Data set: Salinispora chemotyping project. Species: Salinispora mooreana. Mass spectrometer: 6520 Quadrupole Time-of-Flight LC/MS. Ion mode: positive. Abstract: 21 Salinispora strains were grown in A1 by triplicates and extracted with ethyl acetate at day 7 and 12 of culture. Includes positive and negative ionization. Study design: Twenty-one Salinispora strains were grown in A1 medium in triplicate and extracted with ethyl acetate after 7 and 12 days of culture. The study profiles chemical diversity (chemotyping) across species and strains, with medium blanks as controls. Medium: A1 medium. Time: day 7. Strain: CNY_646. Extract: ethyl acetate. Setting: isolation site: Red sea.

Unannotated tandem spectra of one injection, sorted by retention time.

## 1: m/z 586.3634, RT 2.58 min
[
mass=586.3630, height=100
mass=207.0988, height=26
mass=337.2011, height=14
mass=135.0828, height=11
mass=186.1074, height=11
mass=378.0888, height=5
mass=378.0023, height=4
mass=186.1291, height=2
]

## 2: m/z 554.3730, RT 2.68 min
[
mass=554.3714, height=100
mass=158.1190, height=87
mass=144.1029, height=48
mass=262.1182, height=17
mass=176.1307, height=7
mass=158.1610, height=5
mass=116.1070, height=4
mass=309.1782, height=4
]

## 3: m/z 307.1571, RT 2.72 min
[
mass=145.1030, height=100
mass=123.0807, height=64
mass=173.0986, height=62
mass=205.0853, height=56
mass=177.0915, height=42
mass=219.0991, height=41
mass=167.0874, height=36
mass=120.0906, height=34
mass=111.0429, height=32
mass=155.0790, height=27
mass=177.0481, height=26
mass=121.0598, height=24
mass=156.0891, height=23
mass=201.0899, height=19
]

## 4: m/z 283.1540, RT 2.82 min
[
mass=177.0891, height=100
mass=207.0977, height=50
mass=100.1080, height=28
mass=207.1237, height=7
]

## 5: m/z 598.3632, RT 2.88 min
[
mass=598.3632, height=100
mass=107.0859, height=23
mass=494.1433, height=13
mass=113.0592, height=13
mass=277.1425, height=11
mass=145.0637, height=10
mass=164.0312, height=8
mass=237.1112, height=7
mass=174.1119, height=7
mass=205.0896, height=7
mass=303.1982, height=6
mass=137.0561, height=5
mass=147.1151, height=5
mass=151.0647, height=3
]

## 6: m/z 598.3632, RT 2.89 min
[
mass=191.1071, height=100
mass=217.1444, height=77
mass=155.0694, height=61
mass=293.1960, height=58
mass=113.0608, height=54
mass=193.0870, height=49
mass=232.2193, height=47
mass=109.0646, height=41
mass=133.1024, height=40
mass=212.1204, height=37
mass=215.1083, height=37
mass=121.0627, height=35
mass=147.1170, height=35
mass=291.1632, height=31
]

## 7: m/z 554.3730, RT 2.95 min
[
mass=554.3739, height=100
mass=158.1191, height=62
mass=116.1069, height=5
]

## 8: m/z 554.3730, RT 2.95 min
[
mass=158.1187, height=100
mass=116.1074, height=14
mass=554.3734, height=10
]

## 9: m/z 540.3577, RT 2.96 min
[
mass=144.1034, height=100
mass=102.0924, height=22
mass=144.0659, height=10
mass=540.3561, height=7
mass=144.0822, height=6
mass=144.1286, height=6
mass=144.1624, height=5
]

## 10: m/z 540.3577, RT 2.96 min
[
mass=102.0558, height=100
mass=144.1019, height=46
mass=100.0733, height=15
mass=319.2247, height=8
]

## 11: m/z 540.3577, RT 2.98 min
[
mass=102.0566, height=100
mass=144.1045, height=86
mass=100.0745, height=61
mass=144.1408, height=8
mass=374.8967, height=5
mass=205.1927, height=5
mass=100.1011, height=5
]

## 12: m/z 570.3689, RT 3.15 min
[
mass=570.3691, height=100
mass=157.0625, height=11
mass=157.0803, height=9
mass=157.1031, height=7
mass=181.1208, height=6
mass=116.1104, height=6
mass=174.1180, height=6
mass=231.1371, height=6
mass=123.0792, height=5
mass=566.8315, height=4
mass=189.1647, height=4
mass=191.1073, height=4
mass=361.2396, height=3
mass=157.1165, height=3
]

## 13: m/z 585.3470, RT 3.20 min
[
mass=293.1776, height=100
mass=235.1342, height=27
mass=139.0415, height=21
mass=123.0776, height=17
mass=234.1281, height=16
mass=217.1239, height=16
mass=121.0982, height=13
mass=207.1003, height=13
mass=151.1133, height=12
mass=247.1713, height=11
mass=221.1219, height=11
mass=111.0444, height=10
mass=121.0631, height=9
mass=275.1645, height=6
]

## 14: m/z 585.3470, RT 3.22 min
[
mass=293.1772, height=100
mass=294.1817, height=17
mass=235.1344, height=5
]

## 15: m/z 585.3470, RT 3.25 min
[
mass=293.1774, height=100
mass=294.1754, height=31
mass=121.0987, height=10
mass=582.3033, height=7
mass=293.2184, height=7
mass=293.2415, height=6
]

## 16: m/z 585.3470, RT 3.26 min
[
mass=293.1747, height=100
mass=177.1273, height=68
mass=219.0838, height=60
mass=291.1605, height=51
mass=101.0615, height=48
mass=235.1326, height=32
mass=293.3369, height=18
mass=177.1608, height=13
mass=547.4406, height=12
mass=101.0783, height=11
mass=291.2191, height=9
mass=357.9262, height=8
mass=219.1344, height=7
mass=417.1711, height=6
]

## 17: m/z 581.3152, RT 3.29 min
[
mass=291.1612, height=100
mass=235.1318, height=65
mass=158.1177, height=52
mass=234.1249, height=50
mass=119.0822, height=34
mass=216.1147, height=25
mass=171.1203, height=25
mass=134.1112, height=19
mass=291.7387, height=16
mass=227.1392, height=15
mass=149.0616, height=14
mass=133.0979, height=10
mass=292.1591, height=8
mass=233.2147, height=6
]

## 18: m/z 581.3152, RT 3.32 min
[
mass=291.1625, height=100
mass=235.1317, height=42
mass=167.1777, height=27
mass=109.0632, height=19
mass=160.1226, height=17
mass=291.2072, height=15
mass=289.7073, height=12
mass=137.0978, height=11
mass=134.1074, height=9
mass=167.0689, height=8
mass=459.3288, height=6
mass=284.3070, height=5
]

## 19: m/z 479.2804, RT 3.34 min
[
mass=111.1183, height=100
mass=125.1330, height=75
mass=183.1027, height=73
mass=461.2718, height=69
mass=297.1816, height=57
mass=307.2026, height=38
mass=279.1762, height=36
mass=297.1451, height=31
mass=462.2807, height=30
mass=209.2319, height=26
mass=325.2148, height=25
mass=308.1936, height=17
mass=479.2743, height=16
mass=346.9215, height=14
]

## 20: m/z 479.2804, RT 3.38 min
[
mass=155.0718, height=100
mass=121.0701, height=36
mass=155.1120, height=13
mass=412.7480, height=7
]

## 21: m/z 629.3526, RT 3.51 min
[
mass=315.1790, height=100
mass=283.1548, height=81
mass=284.1567, height=29
mass=629.3552, height=22
mass=316.1833, height=12
mass=496.0165, height=11
mass=208.1020, height=11
mass=281.6967, height=5
]

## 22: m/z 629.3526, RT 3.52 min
[
mass=283.1527, height=100
mass=207.0994, height=34
mass=177.0863, height=18
mass=284.1593, height=13
mass=315.1755, height=12
mass=163.0712, height=9
mass=355.6651, height=6
mass=189.8645, height=4
mass=283.2636, height=4
]

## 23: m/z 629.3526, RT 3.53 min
[
mass=177.0890, height=100
mass=207.1006, height=75
mass=283.1525, height=16
mass=208.0939, height=5
mass=253.1412, height=5
mass=178.0898, height=5
]

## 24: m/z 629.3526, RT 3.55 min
[
mass=283.1529, height=100
mass=177.0914, height=39
mass=207.0967, height=22
mass=178.0971, height=6
mass=177.1342, height=4
]

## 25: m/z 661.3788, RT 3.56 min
[
mass=315.1807, height=100
mass=629.3587, height=59
mass=283.1545, height=58
mass=253.1397, height=51
mass=523.2897, height=38
mass=283.1991, height=13
mass=283.2727, height=6
mass=630.7493, height=5
mass=315.9258, height=5
mass=629.4265, height=5
mass=316.2227, height=5
mass=253.2132, height=5
]

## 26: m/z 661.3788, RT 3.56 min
[
mass=283.1556, height=100
mass=315.1819, height=29
mass=177.0861, height=26
mass=316.1076, height=21
mass=283.1114, height=18
mass=209.1095, height=16
mass=316.1688, height=15
mass=315.6626, height=14
mass=316.0013, height=10
mass=578.5309, height=6
mass=253.1357, height=6
mass=283.2227, height=4
]

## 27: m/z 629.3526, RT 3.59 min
[
mass=283.1539, height=100
mass=177.0869, height=18
mass=249.1429, height=14
mass=403.1897, height=8
mass=284.1594, height=8
mass=565.2668, height=6
mass=207.0966, height=5
mass=361.6686, height=5
]

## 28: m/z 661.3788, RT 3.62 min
[
mass=283.1546, height=100
mass=315.1745, height=27
mass=271.1601, height=19
mass=317.1266, height=16
mass=458.8442, height=5
mass=135.8822, height=4
mass=644.7797, height=4
]

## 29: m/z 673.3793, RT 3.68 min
[
mass=283.1528, height=100
mass=359.2051, height=95
mass=207.1013, height=92
mass=329.1942, height=10
mass=177.0893, height=10
mass=284.1569, height=6
mass=360.2086, height=6
mass=208.0939, height=6
mass=283.2077, height=5
]

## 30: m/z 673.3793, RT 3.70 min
[
mass=283.1566, height=100
mass=359.2057, height=91
mass=207.1001, height=64
mass=283.0941, height=13
mass=207.1650, height=7
mass=283.3225, height=7
mass=177.1010, height=6
mass=207.1367, height=4
]

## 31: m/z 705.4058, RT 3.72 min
[
mass=207.0980, height=100
mass=177.0919, height=72
mass=283.1549, height=22
mass=208.1053, height=21
mass=177.1177, height=14
mass=329.1937, height=10
mass=253.1260, height=8
]

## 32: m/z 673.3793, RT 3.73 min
[
mass=673.3796, height=100
mass=359.2063, height=28
mass=283.1567, height=22
mass=329.1946, height=11
mass=669.6330, height=3
mass=177.0925, height=2
mass=430.0909, height=1
]

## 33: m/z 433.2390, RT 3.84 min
[
mass=235.0364, height=100
mass=137.0617, height=97
mass=119.0508, height=31
mass=138.1025, height=12
mass=109.0629, height=12
mass=155.0735, height=10
mass=263.0699, height=10
mass=283.1524, height=7
mass=264.0747, height=5
mass=263.7186, height=5
mass=236.0445, height=4
]

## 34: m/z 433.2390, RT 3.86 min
[
mass=235.0378, height=100
mass=137.0601, height=19
mass=415.2225, height=11
mass=262.8508, height=9
mass=125.1291, height=7
mass=236.0404, height=6
]

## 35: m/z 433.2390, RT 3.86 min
[
mass=235.0373, height=100
mass=137.0598, height=58
mass=109.0645, height=23
mass=138.0632, height=23
mass=111.1148, height=17
mass=263.0733, height=12
mass=155.0676, height=11
mass=207.0990, height=10
mass=236.0447, height=9
mass=109.0776, height=7
mass=137.0337, height=7
mass=235.2955, height=6
mass=235.0887, height=4
]

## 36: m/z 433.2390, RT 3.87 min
[
mass=137.0612, height=100
mass=138.0618, height=21
mass=109.0638, height=18
mass=151.0180, height=15
mass=119.0482, height=14
mass=138.0896, height=5
]

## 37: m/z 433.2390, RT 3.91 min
[
mass=235.0379, height=100
mass=137.0600, height=69
mass=138.0625, height=13
mass=109.0637, height=10
mass=119.0470, height=9
mass=235.0116, height=6
mass=235.1098, height=4
]

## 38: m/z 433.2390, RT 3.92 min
[
mass=137.0627, height=100
mass=119.0474, height=43
mass=109.0653, height=26
mass=155.0719, height=15
mass=109.0515, height=12
mass=152.0928, height=10
mass=137.0885, height=9
mass=109.1320, height=7
mass=152.1098, height=4
]

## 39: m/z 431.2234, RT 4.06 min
[
mass=235.0369, height=100
mass=431.2203, height=64
mass=137.0608, height=34
mass=372.7127, height=21
mass=249.0491, height=8
mass=413.3342, height=7
mass=235.2627, height=5
]

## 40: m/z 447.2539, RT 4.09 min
[
mass=235.0390, height=100
mass=249.0538, height=33
mass=123.1188, height=11
mass=109.0667, height=7
mass=125.1205, height=7
mass=165.0921, height=7
]

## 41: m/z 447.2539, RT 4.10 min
[
mass=151.0754, height=100
mass=137.0592, height=69
mass=107.0868, height=21
mass=175.0840, height=20
mass=121.0641, height=14
mass=151.1121, height=6
mass=303.1619, height=4
]

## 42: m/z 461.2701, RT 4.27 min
[
mass=235.0384, height=100
mass=137.0596, height=100
mass=165.0918, height=82
mass=263.0710, height=34
mass=249.0532, height=32
mass=123.0807, height=27
mass=147.0789, height=19
mass=151.0777, height=14
mass=166.0957, height=13
mass=109.0676, height=11
mass=235.2730, height=7
mass=235.1863, height=6
mass=263.2222, height=6
mass=235.0898, height=5
]

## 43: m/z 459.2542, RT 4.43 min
[
mass=459.2544, height=100
mass=263.0696, height=88
mass=235.0402, height=43
mass=151.0736, height=18
mass=197.1691, height=12
mass=427.2891, height=10
mass=197.1337, height=8
mass=147.0849, height=6
mass=263.1139, height=5
mass=456.3705, height=4
]

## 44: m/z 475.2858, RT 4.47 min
[
mass=249.0556, height=100
mass=263.0685, height=98
mass=457.2688, height=19
mass=458.2806, height=18
mass=277.0875, height=12
mass=459.2540, height=9
mass=250.0604, height=9
mass=264.0635, height=8
mass=263.1366, height=5
mass=460.6629, height=5
mass=263.1840, height=4
mass=249.1114, height=4
]

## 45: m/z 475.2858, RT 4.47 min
[
mass=249.0559, height=100
mass=263.0711, height=69
mass=151.0766, height=60
mass=109.0633, height=39
mass=250.0608, height=25
mass=165.0920, height=25
mass=264.0732, height=18
mass=137.0967, height=17
mass=123.0429, height=17
mass=231.0411, height=9
mass=147.0805, height=9
mass=123.0579, height=7
mass=367.9025, height=5
mass=249.0998, height=5
]

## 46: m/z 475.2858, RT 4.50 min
[
mass=249.0551, height=100
mass=263.0697, height=62
mass=457.2729, height=34
mass=459.2493, height=23
mass=165.0892, height=18
mass=151.0730, height=10
mass=391.1859, height=9
mass=250.0560, height=7
mass=218.8615, height=6
mass=391.2098, height=6
mass=249.2751, height=6
mass=459.9032, height=5
mass=111.1170, height=4
mass=457.5154, height=4
]

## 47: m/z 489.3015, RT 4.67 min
[
mass=263.0692, height=100
mass=165.0921, height=56
mass=147.0813, height=44
mass=264.0773, height=27
mass=120.0905, height=24
mass=119.0841, height=17
mass=109.0999, height=10
mass=179.0077, height=9
mass=123.0435, height=8
mass=181.0739, height=7
]

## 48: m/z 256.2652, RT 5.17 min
[
mass=256.2653, height=100
mass=116.1072, height=17
mass=102.0881, height=9
mass=130.1147, height=5
]
